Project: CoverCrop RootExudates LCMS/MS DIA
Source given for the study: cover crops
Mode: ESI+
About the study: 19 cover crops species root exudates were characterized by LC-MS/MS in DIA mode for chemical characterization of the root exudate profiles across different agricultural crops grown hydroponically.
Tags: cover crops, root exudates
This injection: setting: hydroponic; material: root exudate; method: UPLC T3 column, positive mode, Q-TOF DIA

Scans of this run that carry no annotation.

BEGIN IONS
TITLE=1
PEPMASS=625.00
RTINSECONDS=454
353.1722 100
399.1987 27
354.1759 21
189.0906 12
211.1119 11
269.1901 10
465.2810 10
339.1223 9
300.2687 9
195.1163 8
END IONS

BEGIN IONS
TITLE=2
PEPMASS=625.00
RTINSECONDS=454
353.1733 100
399.2002 22
354.1770 20
189.0914 15
269.1907 13
195.1168 9
339.1222 9
211.1123 8
84.9597 6
300.2698 6
END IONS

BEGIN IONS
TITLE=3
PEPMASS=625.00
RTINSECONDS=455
353.1725 100
354.1763 21
399.1992 17
189.0910 16
269.1907 14
195.1164 11
339.1216 9
211.1120 9
300.2685 7
313.1800 6
END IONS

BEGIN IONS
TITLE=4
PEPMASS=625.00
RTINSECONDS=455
353.1724 100
354.1753 20
189.0907 17
269.1904 15
399.1990 11
195.1169 11
339.1214 9
300.2683 8
211.1123 8
349.1982 6
END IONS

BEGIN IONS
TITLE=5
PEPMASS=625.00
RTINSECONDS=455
353.1726 100
354.1761 20
189.0912 17
269.1910 15
195.1166 11
300.2687 11
211.1122 10
339.1216 8
399.1993 8
349.1995 7
END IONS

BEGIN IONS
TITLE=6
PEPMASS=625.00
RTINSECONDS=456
353.1723 100
354.1761 20
189.0908 17
211.1120 17
300.2688 17
269.1908 15
195.1161 11
339.1221 9
313.1802 8
349.1983 8
END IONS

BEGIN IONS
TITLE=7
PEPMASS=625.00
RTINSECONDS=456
353.1728 100
211.1118 32
300.2685 25
354.1767 20
189.0905 17
269.1916 16
299.2007 14
321.2040 13
236.1440 12
407.2403 12
END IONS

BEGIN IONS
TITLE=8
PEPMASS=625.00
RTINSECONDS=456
353.1725 100
211.1116 81
300.2685 51
299.2004 42
523.2880 33
407.2389 32
321.2031 30
298.2523 27
377.2283 25
363.2133 25
END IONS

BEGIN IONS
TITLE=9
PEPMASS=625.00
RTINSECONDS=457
211.1116 100
299.2007 70
353.1732 63
300.2681 61
523.2886 58
321.2034 44
407.2413 41
312.2688 38
298.2531 34
123.0810 32
END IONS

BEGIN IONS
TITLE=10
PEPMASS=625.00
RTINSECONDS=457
211.1116 100
299.2005 97
523.2887 80
300.2685 70
321.2045 58
407.2390 49
312.2686 46
298.2530 42
353.1737 39
377.2304 38
END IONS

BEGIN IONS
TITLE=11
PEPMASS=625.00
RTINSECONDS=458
299.2005 100
211.1113 90
523.2880 76
300.2685 75
379.2018 59
321.2040 59
407.2396 54
298.2535 47
312.2684 45
397.1853 42
END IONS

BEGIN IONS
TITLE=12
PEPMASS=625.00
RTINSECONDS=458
299.2004 100
211.1111 94
300.2685 93
379.2009 69
611.3040 67
321.2035 64
523.2881 60
407.2393 58
312.2685 53
351.2100 49
END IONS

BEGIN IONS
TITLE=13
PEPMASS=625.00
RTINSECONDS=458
211.1115 100
611.3035 100
300.2690 92
299.2008 75
379.2000 65
407.2394 60
509.3083 58
321.2037 55
312.2689 53
298.2528 45
END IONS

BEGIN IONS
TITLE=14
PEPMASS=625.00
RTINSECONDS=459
611.3040 100
211.1114 83
300.2687 71
509.3059 59
587.1148 55
299.2003 46
312.2688 43
207.0658 42
266.1902 41
379.1985 40
END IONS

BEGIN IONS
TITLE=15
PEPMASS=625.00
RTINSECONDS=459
211.1117 100
402.3362 92
587.1157 92
509.3056 79
611.3044 78
300.2689 71
266.1906 52
149.0232 50
207.0658 50
312.2691 43
END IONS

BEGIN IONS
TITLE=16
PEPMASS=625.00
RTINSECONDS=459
402.3366 100
211.1122 42
587.1157 39
300.2692 30
509.3065 27
403.3402 26
611.3051 21
149.0240 21
207.0656 21
266.1904 18
END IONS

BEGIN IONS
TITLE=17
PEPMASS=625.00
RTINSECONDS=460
402.3365 100
403.3395 27
587.1151 23
211.1119 23
300.2684 18
207.0658 13
149.0235 12
509.3058 11
335.1630 10
266.1899 10
END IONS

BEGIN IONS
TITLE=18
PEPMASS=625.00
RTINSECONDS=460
402.3363 100
403.3397 27
351.1567 23
211.1116 17
587.1152 16
300.2685 15
335.1628 11
207.0660 10
149.0235 8
299.2005 8
END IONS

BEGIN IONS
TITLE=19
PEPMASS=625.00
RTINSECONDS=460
402.3364 100
351.1571 68
403.3398 27
211.1116 18
300.2684 17
335.1636 13
352.1601 13
587.1161 12
207.0662 12
312.1956 10
END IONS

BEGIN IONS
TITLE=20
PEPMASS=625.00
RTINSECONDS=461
351.1568 100
402.3366 52
352.1606 21
211.1121 16
312.1957 15
300.2686 14
403.3406 14
399.1984 10
299.2004 8
335.1626 8
END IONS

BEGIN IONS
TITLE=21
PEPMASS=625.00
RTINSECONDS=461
351.1564 100
352.1603 21
402.3365 17
312.1953 15
399.1988 13
211.1118 12
300.2676 9
301.2159 7
567.3133 6
299.1999 6
END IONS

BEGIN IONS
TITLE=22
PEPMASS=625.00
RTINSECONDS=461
351.1569 100
399.1985 21
352.1603 21
301.2160 16
312.1958 16
211.1116 13
381.1735 12
329.1370 9
567.3142 9
300.2690 9
END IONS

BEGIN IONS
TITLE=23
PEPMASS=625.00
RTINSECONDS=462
351.1567 100
399.1988 39
329.1363 36
301.2163 30
381.1736 22
352.1602 20
211.1120 16
312.1959 16
567.3143 12
300.2688 11
END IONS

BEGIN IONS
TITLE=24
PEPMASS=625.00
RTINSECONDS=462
329.1360 100
351.1570 77
399.1986 61
301.2161 43
381.1732 32
105.0340 20
330.1396 18
211.1120 17
352.1603 15
300.2687 14
END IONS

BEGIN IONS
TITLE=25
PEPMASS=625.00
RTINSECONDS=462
329.1364 100
399.1989 42
301.2161 27
351.1573 26
105.0339 23
330.1400 19
381.1733 19
493.3407 9
211.1118 9
300.2688 9
END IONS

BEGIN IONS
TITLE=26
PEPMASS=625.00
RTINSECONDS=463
329.1364 100
399.1991 31
105.0338 24
330.1397 21
301.2165 17
493.3418 13
381.1736 12
351.1576 10
141.0701 7
77.0391 7
END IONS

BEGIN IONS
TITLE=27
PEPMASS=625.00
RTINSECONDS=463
329.1367 100
105.0339 27
399.1989 26
330.1396 22
493.3416 15
301.2163 11
141.0701 8
381.1735 8
77.0389 8
553.3340 7
END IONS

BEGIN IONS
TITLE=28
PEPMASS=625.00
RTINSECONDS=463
329.1367 100
399.1990 28
105.0338 27
330.1395 22
493.3417 14
553.3339 8
141.0699 8
77.0388 8
301.2162 7
169.1008 7
END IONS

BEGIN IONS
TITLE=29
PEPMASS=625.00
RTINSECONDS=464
329.1370 100
399.1994 42
105.0339 27
330.1398 21
493.3415 13
141.0702 8
553.3337 8
400.2024 8
154.0779 8
77.0390 7
END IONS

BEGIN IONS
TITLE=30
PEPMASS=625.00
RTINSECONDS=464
329.1364 100
399.1988 80
105.0339 26
330.1394 20
400.2025 15
493.3408 9
323.1471 9
141.0700 8
300.2688 8
169.1006 8
END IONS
